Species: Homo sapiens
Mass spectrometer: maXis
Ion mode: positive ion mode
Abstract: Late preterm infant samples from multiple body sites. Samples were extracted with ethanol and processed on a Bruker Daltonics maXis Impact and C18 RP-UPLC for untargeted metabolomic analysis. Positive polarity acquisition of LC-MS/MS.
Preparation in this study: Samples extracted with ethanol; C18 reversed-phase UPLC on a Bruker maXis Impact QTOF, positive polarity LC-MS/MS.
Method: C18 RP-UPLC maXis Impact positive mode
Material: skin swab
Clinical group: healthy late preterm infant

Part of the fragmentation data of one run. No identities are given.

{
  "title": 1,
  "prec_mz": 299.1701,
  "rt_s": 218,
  "data": [[107.0267, 32], [107.0522, 999], [108.0544, 50], [119.0862, 30], [121.0659, 36], [123.0810, 34], [131.0522, 33], [133.0690, 200], [135.0868, 32], [145.0677, 76], [147.0833, 101], [149.0618, 34], [161.0994, 31], [163.1176, 33], [187.1153, 57], [191.1096, 41], [207.1420, 30], [209.1170, 43], [211.0796, 126], [219.0898, 39], [223.0807, 60], [231.0952, 32], [233.0969, 36], [237.0959, 152], [238.1046, 38], [249.1558, 53], [261.1356, 41], [279.1429, 34]]
}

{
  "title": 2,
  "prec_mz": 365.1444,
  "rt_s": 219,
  "data": [[107.0503, 75], [109.0699, 73], [133.1043, 62], [149.0583, 59], [163.1113, 62], [251.1258, 117], [303.1203, 68], [347.1901, 83], [349.2103, 83], [350.2125, 68], [363.1844, 293], [365.1452, 999]]
}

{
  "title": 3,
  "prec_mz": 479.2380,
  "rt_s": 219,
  "data": [[107.0520, 999], [108.0547, 75], [131.0507, 52], [133.0675, 345], [134.0698, 33], [145.0673, 105], [147.0828, 186], [149.0630, 115], [161.0989, 82], [171.0845, 36], [173.0640, 54], [185.0962, 38], [187.1157, 419], [188.1207, 46], [203.0741, 41], [225.1505, 39], [233.0843, 38], [233.1187, 35], [265.1443, 70], [267.1636, 50], [281.1599, 200], [282.1659, 42], [479.2355, 74]]
}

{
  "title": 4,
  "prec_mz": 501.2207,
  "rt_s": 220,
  "data": [[107.0511, 65], [108.0553, 17], [185.0468, 22], [209.1546, 26], [225.1586, 16], [261.1130, 43], [265.1429, 26], [267.0674, 20], [268.1005, 68], [273.1089, 25], [291.1223, 45], [293.1485, 23], [355.1302, 19], [371.0993, 17], [499.2056, 355], [501.2192, 999]]
}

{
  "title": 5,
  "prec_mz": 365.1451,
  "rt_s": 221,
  "data": [[98.9782, 88], [99.0475, 84], [105.0363, 172], [107.0517, 999], [108.0546, 162], [133.0689, 74], [149.0629, 191], [153.0984, 63], [159.0017, 169], [163.0298, 202], [177.0104, 67], [179.0083, 115], [181.0418, 112], [185.0520, 76], [189.0272, 76], [197.0179, 190], [205.1279, 67], [215.0269, 241], [225.0475, 91], [229.0575, 82], [230.0759, 96], [247.0687, 281], [262.1215, 83], [265.0808, 328], [266.0820, 81], [267.0596, 166], [267.0923, 186], [285.0734, 101], [289.0814, 261], [291.0923, 77], [307.0911, 161], [309.1071, 93], [347.1926, 94], [349.2035, 169], [363.1856, 306], [365.1472, 430]]
}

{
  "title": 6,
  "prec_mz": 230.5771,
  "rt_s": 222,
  "data": [[77.0419, 46], [95.0520, 124], [105.0369, 999], [106.0402, 109], [149.0633, 584], [150.0669, 85], [160.9953, 154], [163.0323, 49], [179.0056, 303], [180.0098, 32], [181.0417, 44], [197.0169, 575], [198.0206, 49], [215.0277, 870], [216.0316, 81]]
}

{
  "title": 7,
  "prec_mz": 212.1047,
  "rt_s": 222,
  "data": [[77.0417, 49], [95.0522, 87], [105.0368, 999], [106.0402, 105], [149.0633, 567], [150.0668, 70]]
}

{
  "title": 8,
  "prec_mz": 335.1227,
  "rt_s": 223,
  "data": [[105.0367, 671], [106.0396, 49], [145.0206, 78], [149.0633, 194], [160.9949, 77], [163.0319, 184], [179.0058, 205], [181.0427, 124], [197.0169, 345], [198.0210, 30], [207.0590, 130], [215.0279, 519], [216.0311, 33], [225.0695, 88], [230.0756, 999], [231.0768, 45], [233.0393, 31], [249.0490, 63], [267.0602, 327], [268.0639, 35], [285.0710, 491], [286.0751, 53]]
}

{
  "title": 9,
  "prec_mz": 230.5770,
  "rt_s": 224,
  "data": [[56.9705, 50], [77.0423, 46], [95.0527, 117], [105.0368, 999], [106.0398, 117], [119.0040, 35], [145.0198, 32], [149.0630, 515], [150.0674, 86], [160.9949, 133], [163.0311, 55], [179.0061, 350], [180.0093, 44], [181.0441, 34], [197.0173, 620], [198.0199, 37], [215.0278, 975], [216.0315, 100]]
}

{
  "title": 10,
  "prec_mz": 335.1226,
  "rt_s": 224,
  "data": [[105.0367, 646], [106.0392, 46], [145.0201, 82], [149.0636, 187], [160.9951, 83], [163.0318, 174], [179.0061, 192], [181.0427, 134], [197.0170, 359], [207.0591, 110], [215.0280, 573], [216.0318, 41], [225.0702, 78], [230.0755, 999], [231.0783, 36], [233.0386, 33], [249.0491, 62], [267.0608, 331], [268.0653, 39], [285.0711, 475], [286.0738, 60]]
}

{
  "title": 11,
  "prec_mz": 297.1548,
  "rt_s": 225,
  "data": [[103.0569, 124], [105.0365, 350], [105.0725, 134], [107.0521, 469], [109.0683, 97], [129.0740, 100], [131.0516, 339], [132.0604, 580], [133.0675, 839], [133.1026, 169], [134.0720, 97], [135.0848, 97], [143.0887, 84], [149.0625, 117], [159.0843, 82], [160.9957, 161], [179.0067, 369], [181.0657, 94], [183.0894, 110], [192.0962, 98], [197.0153, 485], [199.0820, 608], [200.0847, 80], [211.0822, 797], [212.0815, 80], [215.0278, 999], [216.0314, 102], [219.0867, 112], [223.0807, 232], [225.0973, 200], [237.0969, 382], [238.0966, 130], [247.0944, 91], [279.1436, 237], [285.0677, 140], [295.1581, 113]]
}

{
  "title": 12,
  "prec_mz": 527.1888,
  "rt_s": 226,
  "data": [[149.0626, 70], [153.0589, 71], [155.0738, 41], [181.0538, 999], [182.0575, 108], [185.0853, 254], [186.0877, 31], [199.0654, 53], [233.0831, 46], [319.1592, 55], [325.0968, 66]]
}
